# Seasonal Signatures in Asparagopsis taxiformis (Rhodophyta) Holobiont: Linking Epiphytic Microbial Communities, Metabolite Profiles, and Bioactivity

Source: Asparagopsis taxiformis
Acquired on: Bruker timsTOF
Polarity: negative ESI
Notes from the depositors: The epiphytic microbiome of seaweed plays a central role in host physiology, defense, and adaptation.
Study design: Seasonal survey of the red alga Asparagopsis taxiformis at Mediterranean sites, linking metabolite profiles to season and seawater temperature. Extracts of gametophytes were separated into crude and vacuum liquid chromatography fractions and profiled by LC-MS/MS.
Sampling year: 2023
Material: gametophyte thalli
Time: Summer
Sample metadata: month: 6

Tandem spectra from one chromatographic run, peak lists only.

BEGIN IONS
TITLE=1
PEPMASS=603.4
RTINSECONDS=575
126.9 100
603.4 51
349.2 27
570.4 21
363.2 18
239.2 17
603.4 12
295.3 10
178.5 9
269.2 9
END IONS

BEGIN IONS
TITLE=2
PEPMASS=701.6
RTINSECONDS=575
641.6 100
642.6 52
312.3 30
126.9 16
476.3 11
457.3 10
313.3 9
228.2 8
691.7 8
383.2 7
643.6 7
END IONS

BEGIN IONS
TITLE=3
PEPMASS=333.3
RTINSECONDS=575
333.3 100
END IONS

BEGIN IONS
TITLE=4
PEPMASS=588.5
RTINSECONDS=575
588.5 100
281.2 96
256.2 66
255.2 53
113.0 29
588.4 24
243.2 23
349.2 22
END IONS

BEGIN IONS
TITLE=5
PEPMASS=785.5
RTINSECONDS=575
785.5 100
785.7 82
531.4 29
126.9 26
700.5 26
253.2 26
648.7 23
532.4 23
END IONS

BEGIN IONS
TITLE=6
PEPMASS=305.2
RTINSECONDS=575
219.1 100
289.2 77
220.1 64
305.2 59
238.1 35
305.2 31
END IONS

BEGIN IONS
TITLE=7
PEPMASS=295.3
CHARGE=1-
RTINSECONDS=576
295.3 100
221.2 3
END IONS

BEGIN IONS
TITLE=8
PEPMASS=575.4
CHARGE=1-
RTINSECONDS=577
575.4 100
333.2 89
241.2 40
334.2 32
321.2 18
239.2 13
126.9 11
227.2 9
573.4 8
544.4 7
351.2 6
575.4 5
367.2 5
200.4 5
332.8 5
425.1 5
365.2 5
510.3 5
END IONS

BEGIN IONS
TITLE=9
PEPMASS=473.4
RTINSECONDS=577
473.4 100
461.8 25
END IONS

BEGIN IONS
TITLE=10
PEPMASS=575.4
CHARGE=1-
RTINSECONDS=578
575.4 100
333.2 93
241.2 53
239.2 24
573.4 22
334.2 18
321.2 11
126.9 11
240.2 10
242.2 6
227.2 6
253.2 6
365.2 5
322.2 4
335.2 4
END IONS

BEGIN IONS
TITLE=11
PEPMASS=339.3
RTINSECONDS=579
339.3 100
295.3 42
END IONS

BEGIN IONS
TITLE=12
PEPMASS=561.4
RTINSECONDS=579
227.2 100
561.4 61
333.2 17
228.2 17
241.2 15
319.2 13
126.9 10
501.4 5
341.3 4
425.1 4
422.4 4
320.2 4
END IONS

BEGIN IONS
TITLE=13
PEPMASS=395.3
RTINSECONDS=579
117.0 100
126.9 81
END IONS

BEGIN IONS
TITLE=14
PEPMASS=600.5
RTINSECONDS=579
126.9 100
600.5 86
269.2 64
295.3 14
534.4 13
535.4 10
END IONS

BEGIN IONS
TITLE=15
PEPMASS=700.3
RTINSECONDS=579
641.6 100
312.3 54
642.6 29
313.3 26
496.3 20
476.3 15
516.3 11
126.9 9
253.1 9
235.1 8
END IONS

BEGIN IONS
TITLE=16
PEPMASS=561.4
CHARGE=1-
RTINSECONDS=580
561.4 100
227.2 70
241.2 36
333.2 23
228.2 14
255.2 10
242.2 8
126.9 8
319.2 6
213.2 4
333.2 4
561.4 4
425.1 3
533.3 3
END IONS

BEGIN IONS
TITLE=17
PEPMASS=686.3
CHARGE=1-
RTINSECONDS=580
641.6 100
312.3 79
642.6 64
126.9 47
111.1 31
516.3 31
642.6 31
193.8 29
END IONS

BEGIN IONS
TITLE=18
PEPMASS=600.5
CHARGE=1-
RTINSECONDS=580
126.9 100
600.5 72
269.2 32
535.4 14
501.5 6
269.1 6
270.2 6
598.5 5
END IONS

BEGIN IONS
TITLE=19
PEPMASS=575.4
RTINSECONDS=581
333.2 100
575.4 94
239.2 37
241.2 32
573.4 30
334.2 27
126.9 16
240.2 14
269.2 14
129.1 8
END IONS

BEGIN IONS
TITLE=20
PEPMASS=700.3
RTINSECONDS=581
312.3 100
641.6 100
313.3 39
642.6 30
516.3 26
476.3 22
496.3 19
497.3 17
456.3 14
457.3 13
126.9 13
END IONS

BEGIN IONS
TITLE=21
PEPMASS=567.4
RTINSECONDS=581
363.2 100
567.4 91
126.9 80
311.2 74
237.1 71
428.4 70
509.3 70
565.4 61
128.0 59
END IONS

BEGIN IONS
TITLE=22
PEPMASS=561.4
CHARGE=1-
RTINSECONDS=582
561.4 100
227.2 76
241.2 53
333.2 16
319.2 11
228.2 11
242.2 10
126.9 4
213.2 3
220.1 2
END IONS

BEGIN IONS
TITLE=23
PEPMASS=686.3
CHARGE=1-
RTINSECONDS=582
641.6 100
312.3 53
642.6 22
312.3 19
313.3 13
580.3 12
END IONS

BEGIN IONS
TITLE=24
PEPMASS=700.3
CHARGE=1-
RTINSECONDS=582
312.3 100
641.6 53
476.3 22
642.6 16
456.3 13
496.3 13
516.3 12
126.9 12
313.3 11
314.3 7
477.3 7
369.3 7
541.1 4
END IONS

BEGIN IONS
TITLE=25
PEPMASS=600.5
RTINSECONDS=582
126.9 100
269.2 44
600.5 33
270.3 5
534.4 4
END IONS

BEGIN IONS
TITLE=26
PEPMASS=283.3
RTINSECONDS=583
283.3 100
282.3 23
283.2 8
END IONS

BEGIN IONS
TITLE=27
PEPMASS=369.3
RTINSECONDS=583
221.1 100
END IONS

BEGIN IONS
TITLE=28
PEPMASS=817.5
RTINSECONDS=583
817.5 100
126.9 60
817.6 32
343.2 22
281.3 19
END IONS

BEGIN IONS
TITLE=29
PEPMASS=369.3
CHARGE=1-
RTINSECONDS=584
369.3 100
END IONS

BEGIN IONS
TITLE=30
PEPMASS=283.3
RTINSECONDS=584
283.3 100
266.3 10
END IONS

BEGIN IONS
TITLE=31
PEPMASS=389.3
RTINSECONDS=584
329.3 100
END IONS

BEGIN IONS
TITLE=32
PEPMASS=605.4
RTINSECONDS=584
605.4 100
363.2 23
126.9 16
257.2 16
241.2 10
364.2 7
603.4 6
END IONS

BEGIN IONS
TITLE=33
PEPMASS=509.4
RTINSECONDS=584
433.4 100
433.3 95
END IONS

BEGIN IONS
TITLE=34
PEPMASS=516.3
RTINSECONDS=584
516.4 100
126.9 91
END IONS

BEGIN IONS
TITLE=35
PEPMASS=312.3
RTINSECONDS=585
253.2 100
126.9 90
END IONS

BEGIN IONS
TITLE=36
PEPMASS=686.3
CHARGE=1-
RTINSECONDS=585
641.6 100
312.3 74
126.9 33
642.6 32
642.6 31
313.3 29
540.3 27
497.3 26
456.3 24
END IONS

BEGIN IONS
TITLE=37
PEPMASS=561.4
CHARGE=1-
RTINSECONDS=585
561.4 100
227.2 70
241.2 43
242.2 15
333.2 13
319.2 13
126.9 11
228.2 11
213.2 5
501.4 4
END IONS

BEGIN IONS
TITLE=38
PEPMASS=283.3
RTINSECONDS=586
283.3 100
221.1 10
END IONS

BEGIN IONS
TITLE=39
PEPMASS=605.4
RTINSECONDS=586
605.4 100
363.2 24
126.9 20
603.4 15
241.2 13
349.2 13
END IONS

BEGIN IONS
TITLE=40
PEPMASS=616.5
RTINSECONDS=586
616.5 100
601.5 33
531.4 18
363.2 15
283.3 10
284.3 7
363.2 7
607.0 6
616.4 5
364.2 5
532.4 4
602.5 4
END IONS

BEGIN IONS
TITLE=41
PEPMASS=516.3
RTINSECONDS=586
477.3 100
473.4 89
END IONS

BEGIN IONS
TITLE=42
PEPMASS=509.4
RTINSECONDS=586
509.3 100
371.1 87
363.2 74
END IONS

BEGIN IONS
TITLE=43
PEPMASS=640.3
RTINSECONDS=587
640.5 100
161.1 51
307.3 18
476.3 18
END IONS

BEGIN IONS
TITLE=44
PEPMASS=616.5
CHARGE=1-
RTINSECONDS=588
616.5 100
601.5 34
363.2 28
531.4 18
284.3 16
364.2 15
374.2 14
283.3 9
602.5 8
614.5 8
377.4 5
255.2 5
END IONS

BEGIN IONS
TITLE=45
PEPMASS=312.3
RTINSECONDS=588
311.2 100
END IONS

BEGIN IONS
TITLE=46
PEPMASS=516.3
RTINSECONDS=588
126.9 100
END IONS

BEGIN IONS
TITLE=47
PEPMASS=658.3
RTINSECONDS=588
658.5 100
575.4 86
312.3 65
END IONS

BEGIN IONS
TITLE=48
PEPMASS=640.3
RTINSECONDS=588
640.5 100
161.1 66
496.3 35
476.3 27
303.2 26
END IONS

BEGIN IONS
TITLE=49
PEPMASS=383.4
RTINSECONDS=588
383.4 100
383.4 13
END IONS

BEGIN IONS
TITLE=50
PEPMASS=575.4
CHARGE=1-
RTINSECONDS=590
241.2 100
575.4 91
333.2 20
242.2 12
END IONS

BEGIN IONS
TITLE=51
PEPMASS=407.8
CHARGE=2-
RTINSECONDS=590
724.3 100
END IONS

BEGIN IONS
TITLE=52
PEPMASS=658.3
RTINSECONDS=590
312.3 100
284.3 79
658.5 64
612.3 62
126.9 53
312.3 48
END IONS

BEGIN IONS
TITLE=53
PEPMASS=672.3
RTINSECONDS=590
284.3 100
488.3 21
285.3 21
448.2 19
468.2 17
283.3 12
255.2 12
217.0 10
339.3 10
340.3 9
271.2 9
126.9 9
END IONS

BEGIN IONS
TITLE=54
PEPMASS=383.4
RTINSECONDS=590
383.4 100
161.1 11
END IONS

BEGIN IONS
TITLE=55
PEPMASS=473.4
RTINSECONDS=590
473.4 100
473.3 28
295.1 13
387.3 11
199.1 9
END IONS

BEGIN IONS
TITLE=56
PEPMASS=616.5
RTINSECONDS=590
284.3 100
616.5 81
283.3 77
531.4 67
363.2 42
601.4 40
602.5 26
364.2 16
614.5 13
532.4 13
141.1 12
614.5 12
141.0 11
END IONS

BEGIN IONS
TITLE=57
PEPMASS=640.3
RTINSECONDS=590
161.1 100
640.5 85
283.3 69
317.1 39
126.9 29
END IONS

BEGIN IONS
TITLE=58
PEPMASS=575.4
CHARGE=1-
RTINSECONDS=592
241.2 100
575.4 66
333.2 14
242.2 11
END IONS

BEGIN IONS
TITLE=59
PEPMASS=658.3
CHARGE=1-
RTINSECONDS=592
596.5 100
312.3 89
END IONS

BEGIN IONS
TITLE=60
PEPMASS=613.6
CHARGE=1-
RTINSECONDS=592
283.3 100
284.3 18
END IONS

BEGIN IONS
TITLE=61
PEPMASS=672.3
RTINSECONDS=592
284.3 100
468.3 30
448.2 24
126.9 18
469.3 17
488.3 16
512.2 15
285.3 13
285.3 12
428.2 12
END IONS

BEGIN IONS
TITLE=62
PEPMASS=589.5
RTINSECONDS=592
283.3 100
589.5 35
284.3 13
333.2 12
253.2 12
241.2 8
533.4 8
347.2 6
587.4 6
305.2 5
116.9 5
587.5 5
END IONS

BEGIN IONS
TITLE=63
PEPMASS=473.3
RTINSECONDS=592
473.4 100
473.3 47
387.3 29
219.1 20
138.1 17
END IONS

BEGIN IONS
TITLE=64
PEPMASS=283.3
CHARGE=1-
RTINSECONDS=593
283.3 100
265.3 1
END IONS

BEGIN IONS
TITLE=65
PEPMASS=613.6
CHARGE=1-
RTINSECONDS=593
283.3 100
284.3 16
END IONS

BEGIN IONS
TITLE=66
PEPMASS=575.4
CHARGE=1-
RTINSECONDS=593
241.2 100
575.4 97
333.2 26
242.2 18
227.2 11
126.9 4
END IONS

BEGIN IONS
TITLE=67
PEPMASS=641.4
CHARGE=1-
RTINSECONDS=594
283.3 100
316.1 45
641.4 16
284.3 13
317.1 9
641.6 4
126.9 4
641.6 4
END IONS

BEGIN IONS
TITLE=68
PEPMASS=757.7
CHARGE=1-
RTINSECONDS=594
283.3 100
284.3 11
473.4 7
END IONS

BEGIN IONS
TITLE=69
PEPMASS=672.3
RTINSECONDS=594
284.3 100
672.5 41
282.3 37
448.2 35
468.2 29
283.3 28
265.0 27
534.4 26
672.5 24
END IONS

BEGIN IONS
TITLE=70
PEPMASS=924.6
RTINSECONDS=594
283.3 100
284.3 13
END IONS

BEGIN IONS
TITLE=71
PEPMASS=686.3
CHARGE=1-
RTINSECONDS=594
312.3 100
641.6 40
283.3 37
395.2 33
496.3 25
476.3 22
126.9 19
642.6 19
686.5 13
456.3 12
655.4 12
END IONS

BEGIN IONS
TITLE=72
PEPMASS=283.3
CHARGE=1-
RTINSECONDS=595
283.3 100
265.3 1
END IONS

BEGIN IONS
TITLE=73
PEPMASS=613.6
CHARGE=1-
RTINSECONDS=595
283.3 100
284.3 17
END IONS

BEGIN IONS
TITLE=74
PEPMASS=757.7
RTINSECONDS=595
283.3 100
284.3 15
473.4 3
END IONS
